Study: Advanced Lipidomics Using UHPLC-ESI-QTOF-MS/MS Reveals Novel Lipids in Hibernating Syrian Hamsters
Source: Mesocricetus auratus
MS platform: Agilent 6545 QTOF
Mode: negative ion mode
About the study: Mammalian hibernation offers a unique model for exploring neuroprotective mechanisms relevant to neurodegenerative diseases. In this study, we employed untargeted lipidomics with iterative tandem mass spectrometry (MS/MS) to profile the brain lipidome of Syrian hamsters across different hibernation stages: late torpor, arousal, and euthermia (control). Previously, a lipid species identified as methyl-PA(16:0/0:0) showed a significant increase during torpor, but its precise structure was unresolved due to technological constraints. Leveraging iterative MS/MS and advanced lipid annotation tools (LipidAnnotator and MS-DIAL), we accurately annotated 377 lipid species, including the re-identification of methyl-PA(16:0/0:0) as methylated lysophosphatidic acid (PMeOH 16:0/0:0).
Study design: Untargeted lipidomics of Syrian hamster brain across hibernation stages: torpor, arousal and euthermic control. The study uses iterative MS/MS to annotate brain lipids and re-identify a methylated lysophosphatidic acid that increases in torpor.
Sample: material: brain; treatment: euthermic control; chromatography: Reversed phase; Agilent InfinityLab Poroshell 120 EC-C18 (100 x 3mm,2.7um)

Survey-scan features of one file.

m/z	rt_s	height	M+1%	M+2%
1030.672	698	1.3e3	-	-
689.550	698	1.3e3	54	-
904.627	698	9.9e2	-	-
1022.566	698	9.0e2	-	-
157.122	698	9.0e2	-	-
212.063	698	8.9e2	-	-
437.434	698	7.6e2	-	-
926.652	699	4.0e3	50	-
898.625	699	2.9e3	49	-
946.575	699	2.0e3	-	-
892.570	699	1.5e3	-	-
1008.655	699	1.2e3	-	-
551.483	699	5.4e3	42	-
896.656	699	3.7e3	-	-
970.629	699	3.4e3	63	-
1034.672	699	2.9e3	66	-
1056.653	699	2.2e3	59	-
825.609	699	1.8e3	69	-
856.643	699	1.4e3	-	-
938.705	699	1.4e3	-	-
180.974	699	1.3e3	-	-
920.559	699	1.2e3	59	-
986.570	699	1.1e3	-	-
383.352	699	1.1e3	-	-
468.412	699	1.0e3	-	-
798.562	699	9.1e2	-	-
594.545	699	8.4e2	-	-
822.564	700	5.0e3	52	19
855.580	700	3.8e3	58	-
682.596	700	1.5e3	-	-
903.619	700	1.5e3	-	-
905.580	700	1.5e3	-	-
405.285	700	9.8e2	-	-
702.603	700	5.5e3	50	-
395.313	700	4.9e3	26	-
269.247	700	4.0e3	26	-
764.559	700	3.5e3	49	-
705.576	700	1.7e3	50	-
119.923	700	1.5e3	-	-
183.004	700	1.2e3	-	-
461.334	700	1.2e3	-	-
990.652	701	3.9e3	54	-
901.662	701	3.3e3	53	-
708.613	701	2.9e3	55	-
879.651	701	1.4e3	-	-
110.991	701	1.2e3	-	-
485.259	701	8.6e2	-	-
670.597	701	3.2e3	56	-
519.349	701	2.4e3	-	-
369.300	701	1.9e3	-	-
312.297	701	1.8e3	-	-
639.519	701	1.5e3	-	-
983.664	701	1.4e3	65	-
394.316	701	1.3e3	-	-
663.521	701	1.0e3	-	-
441.261	702	3.7e3	38	-
257.238	702	2.7e3	-	-
482.298	702	2.5e3	-	-
297.279	702	1.8e3	-	-
836.553	702	1.8e3	-	-
487.254	702	1.5e3	-	-
501.270	702	1.3e3	-	-
928.678	702	1.0e3	-	-
887.656	702	5.1e3	58	-
884.683	702	4.7e3	59	-
692.546	702	4.4e3	39	-
916.619	702	4.1e3	58	-
455.277	702	3.9e3	-	-
838.556	702	3.1e3	-	-
830.597	702	2.8e3	53	-
578.550	702	2.2e3	48	-
601.341	702	1.9e3	-	-
966.684	702	1.7e3	61	-
403.263	702	1.5e3	-	-
673.571	702	1.5e3	-	-
938.653	702	1.3e3	66	-
947.579	702	1.3e3	-	-
518.383	702	1.2e3	-	-
1028.578	702	1.0e3	-	-
881.595	702	1.0e3	-	-
472.277	702	9.5e2	-	-
614.528	703	4.8e3	38	36
425.362	703	3.7e3	-	-
397.331	703	3.0e3	38	-
888.590	703	3.0e3	62	52
863.683	703	2.1e3	-	-
889.693	703	1.8e3	65	-
919.626	703	1.5e3	-	-
555.348	703	1.3e3	-	-
1002.645	703	1.3e3	-	-
489.251	703	1.2e3	-	-
648.285	703	1.1e3	-	-
421.202	703	9.0e2	-	-
557.345	703	7.6e2	-	-
920.648	703	5.4e3	60	-
285.269	703	5.3e3	-	-
782.650	703	5.1e3	53	-
652.587	703	4.1e3	46	-
582.369	703	3.2e3	-	-
469.027	703	3.1e3	-	-
942.633	703	2.0e3	-	-
116.972	703	1.4e3	-	-
675.022	703	1.2e3	-	-
232.170	703	1.1e3	-	-
639.484	703	7.7e2	-	-
387.025	704	5.1e3	-	-
305.022	704	4.2e3	-	-
918.668	704	3.9e3	53	-
703.570	704	3.9e3	-	-
511.016	704	3.4e3	-	-
443.258	704	3.3e3	32	35
347.010	704	2.8e3	-	-
411.347	704	2.4e3	32	-
924.671	704	2.4e3	68	-
934.664	704	2.3e3	60	-
593.019	704	2.3e3	-	-
457.275	704	1.9e3	-	-
608.561	704	1.5e3	-	-
429.013	704	1.5e3	-	-
483.303	704	1.4e3	-	-
419.238	704	1.1e3	-	-
655.562	704	1.0e3	-	-
1057.660	704	1.0e3	-	-
882.663	704	9.4e2	-	-
294.179	704	8.6e2	-	-
520.352	704	8.5e2	-	-
836.657	704	5.5e3	49	-
974.655	704	4.2e3	59	-
659.480	704	3.0e3	41	42
878.586	704	2.5e3	60	-
325.310	704	2.4e3	-	-
383.315	704	1.9e3	-	-
447.269	704	1.5e3	-	-
671.556	704	1.3e3	-	-
456.280	704	1.3e3	-	-
939.671	704	1.2e3	-	-
426.365	704	1.2e3	-	-
668.586	704	1.2e3	-	-
1132.600	704	1.0e3	-	-
633.364	704	9.5e2	-	-
101.060	704	9.5e2	-	-
793.559	705	5.7e3	-	-
968.597	705	4.6e3	56	-
521.273	705	4.2e3	31	-
411.277	705	3.5e3	-	-
101.933	705	3.4e3	-	-
241.216	705	2.9e3	-	-
439.378	705	2.9e3	-	-
1050.599	705	2.2e3	60	-
871.576	705	2.2e3	57	-
158.974	705	1.7e3	-	-
102.974	705	1.3e3	-	-
757.583	705	1.2e3	-	-
665.534	705	1.0e3	-	-
960.587	705	8.9e2	-	-
766.575	705	2.9e3	55	-
828.653	705	2.3e3	53	-
699.477	705	2.3e3	-	-
916.567	705	1.3e3	-	-
221.153	705	8.8e2	-	-
139.022	706	1.2e3	-	-
407.186	706	1.0e3	-	-
868.001	706	8.9e2	-	-
794.649	706	5.1e3	47	-
1106.586	706	4.9e3	56	24
863.554	706	3.5e3	-	-
836.534	706	3.1e3	48	-
1188.588	706	2.2e3	55	-
936.674	706	2.0e3	60	-
833.629	706	1.8e3	-	-
751.570	706	1.7e3	-	-
710.322	706	1.7e3	-	-
568.298	706	1.4e3	-	-
783.597	706	1.4e3	-	-
678.602	706	1.3e3	-	-
945.557	706	1.2e3	-	-
945.589	706	1.2e3	-	-
814.307	706	1.1e3	-	-
926.619	706	1.0e3	-	-
1000.539	706	1.0e3	-	-
808.591	706	9.9e2	-	-
886.697	707	4.5e3	55	24
685.496	707	4.1e3	54	44
904.654	707	3.8e3	66	-
650.301	707	2.6e3	-	-
897.591	707	2.1e3	58	-
918.537	707	1.7e3	52	-
565.438	707	1.7e3	-	-
732.304	707	1.6e3	-	-
134.894	707	1.6e3	-	-
628.319	707	1.3e3	-	-
583.378	707	1.2e3	-	-
958.565	707	1.2e3	-	-
205.159	707	9.2e2	-	-
1230.578	707	7.9e2	-	-
865.656	707	7.5e2	-	-
802.575	707	5.1e3	55	-
884.578	707	1.4e3	-	-
828.590	707	1.2e3	-	-
792.325	707	1.1e3	-	-
920.549	707	9.8e2	-	-
450.330	707	8.9e2	-	-
760.502	707	7.6e2	-	-
970.718	708	2.9e3	63	-
784.547	708	2.8e3	42	-
667.562	708	2.4e3	-	-
808.666	708	2.2e3	-	-
132.922	708	1.3e3	-	-
143.990	708	1.2e3	-	-
327.232	708	1.0e3	-	-
366.269	708	8.1e2	-	-
408.283	708	5.3e3	-	-
983.017	708	2.9e3	-	-
829.584	708	1.8e3	-	-
693.576	708	1.3e3	-	-
950.690	708	1.0e3	-	-
412.278	708	7.8e2	-	-
690.603	709	5.9e3	48	-
703.507	709	5.3e3	-	-
848.636	709	5.2e3	-	-
1056.570	709	3.6e3	-	-
847.665	709	3.3e3	-	-
813.537	709	3.1e3	49	-
223.025	709	2.8e3	-	-
922.661	709	2.3e3	65	-
928.669	709	2.2e3	49	-
470.301	709	2.1e3	-	-
900.641	709	1.8e3	-	-
758.573	709	1.8e3	57	-
954.689	709	1.5e3	-	-
199.169	709	1.2e3	-	-
102.931	709	1.1e3	-	-
327.181	709	9.6e2	-	-
856.642	709	4.3e3	-	-
875.656	709	3.5e3	57	-
499.274	709	1.8e3	-	-
722.637	709	1.5e3	-	-
826.540	709	1.4e3	-	-
309.221	709	1.2e3	-	-
600.347	709	1.2e3	-	-
171.138	709	1.1e3	-	-
789.615	709	1.1e3	-	-
411.383	709	9.7e2	-	-
759.498	709	8.7e2	-	-
1506.122	710	1.9e3	92	51
784.586	710	1.4e3	-	-
700.481	710	1.4e3	-	-
653.498	710	1.2e3	-	-
1542.227	710	1.2e3	99	-
797.570	710	1.2e3	-	-
807.622	710	1.1e3	-	-
341.268	710	1.1e3	-	-
383.173	710	1.1e3	-	-
496.443	710	7.5e2	-	-
1484.140	710	3.5e3	93	51
898.674	710	2.5e3	53	-
883.667	710	1.8e3	-	-
817.578	710	1.4e3	-	-
881.575	710	8.0e2	-	-
930.597	711	5.2e3	61	24
924.690	711	5.2e3	53	30
910.677	711	5.1e3	57	-
1510.155	711	4.9e3	95	49
1102.852	711	4.8e3	76	55
1150.852	711	4.5e3	79	39
1116.867	711	4.2e3	71	50
1136.836	711	3.8e3	73	74
870.660	711	3.3e3	-	-
1164.868	711	3.1e3	78	-
956.702	711	2.4e3	58	-
1636.230	711	2.1e3	92	65
934.664	711	2.1e3	-	-
1532.138	711	2.0e3	88	-
1090.847	711	1.9e3	68	-
1646.296	711	1.8e3	100	-
1054.885	711	1.7e3	78	-
952.723	711	1.6e3	72	-
916.672	711	1.5e3	63	-
1144.898	711	1.5e3	-	-
921.647	711	1.2e3	-	-
866.620	711	1.0e3	-	-
1578.224	711	8.6e2	-	-
1080.901	711	4.0e3	77	-
906.587	711	3.2e3	55	-
1103.730	711	3.0e3	65	-
1130.883	711	3.0e3	75	40
1662.246	711	2.4e3	114	63
1124.834	711	2.4e3	71	-
1598.297	711	2.2e3	103	-
1076.836	711	2.1e3	80	-
982.655	711	1.9e3	63	-
1672.310	711	1.9e3	97	-
1604.240	711	1.6e3	84	90
1110.821	711	1.5e3	93	-
815.624	711	1.4e3	-	-
930.685	711	1.4e3	66	-
879.582	711	7.4e2	-	-
640.586	712	3.1e3	59	-
1129.746	712	2.8e3	81	-
904.590	712	2.8e3	54	-
964.670	712	1.6e3	-	-
852.558	712	1.4e3	61	-
610.576	712	1.4e3	-	-
1024.736	712	1.0e3	-	-
668.517	712	9.5e2	-	-
988.666	712	6.1e3	50	19
1022.672	712	4.0e3	57	-
319.230	712	2.8e3	-	-
962.651	712	2.6e3	52	-
905.637	712	2.4e3	-	-
879.622	712	2.2e3	-	-
635.524	712	2.1e3	54	-
880.572	712	1.3e3	-	-
807.631	712	9.6e2	-	-
808.590	712	8.1e2	-	-
822.601	713	5.7e3	48	-
1070.669	713	4.7e3	55	22
918.670	713	3.6e3	43	-
839.554	713	2.7e3	48	-
389.290	713	1.7e3	-	-
943.643	713	1.6e3	-	-
914.685	713	1.4e3	-	-
306.217	713	1.1e3	-	-
629.490	713	5.1e3	40	40
812.534	713	2.7e3	-	-
1082.586	713	2.3e3	-	-
830.671	713	2.2e3	50	-
843.596	713	1.9e3	-	-
1044.654	713	1.7e3	86	-
415.306	713	1.7e3	-	-
292.202	713	1.6e3	-	-
1152.672	713	1.4e3	-	-
915.650	713	1.4e3	-	-
1607.260	713	1.3e3	-	-
696.612	713	1.2e3	-	-
213.185	713	8.8e2	-	-
417.321	714	5.5e3	22	-
303.231	714	5.4e3	26	-
850.675	714	5.3e3	53	-
293.176	714	5.2e3	-	-
856.686	714	4.8e3	53	-
682.510	714	4.2e3	-	-
675.541	714	3.5e3	55	-
927.801	714	2.9e3	72	-
689.540	714	2.7e3	45	-
691.552	714	2.5e3	-	-
648.285	714	1.7e3	-	-
420.303	714	1.5e3	-	-
796.666	714	1.1e3	-	-
524.367	714	1.0e3	-	-
339.325	714	5.5e3	-	-
944.596	714	5.1e3	50	-
523.330	714	4.5e3	47	-
848.806	714	3.5e3	60	-
899.771	714	3.2e3	67	-
437.290	714	2.6e3	-	-
752.552	714	2.4e3	47	-
676.599	714	2.4e3	64	-
724.517	714	2.3e3	-	-
856.605	714	2.2e3	-	-
519.369	714	2.2e3	-	-
1026.600	714	2.0e3	-	-
537.487	714	1.9e3	-	-
638.573	714	1.7e3	-	-
771.456	714	1.6e3	-	-
740.639	714	1.5e3	57	-
803.642	714	1.5e3	71	-
511.016	714	1.5e3	-	-
831.604	714	1.3e3	-	-
1564.248	715	4.4e3	88	56
876.838	715	4.0e3	69	-
732.576	715	3.8e3	44	-
618.582	715	3.2e3	44	-
599.344	715	2.5e3	-	-
697.542	715	1.8e3	-	-
519.348	715	1.2e3	-	-
1054.675	715	5.4e3	64	21
1618.339	715	4.9e3	108	54
636.592	715	4.3e3	54	-
1590.264	715	3.5e3	84	-
890.592	715	2.5e3	54	-
1134.858	715	2.0e3	74	-
593.408	715	1.9e3	55	-
1136.678	715	1.8e3	-	-
1120.843	715	1.8e3	-	-
1006.677	715	1.6e3	-	-
854.671	715	1.5e3	-	-
205.159	715	1.2e3	-	-
1149.877	715	9.6e2	-	-
1092.937	716	5.4e3	69	31
972.671	716	4.7e3	57	-
1064.906	716	4.5e3	63	37
419.301	716	4.4e3	-	-
892.692	716	4.3e3	76	51
896.644	716	3.1e3	45	-
927.675	716	2.7e3	-	-
1086.857	716	2.4e3	86	-
888.595	716	2.2e3	54	-
769.621	716	2.1e3	-	-
1100.872	716	2.0e3	79	-
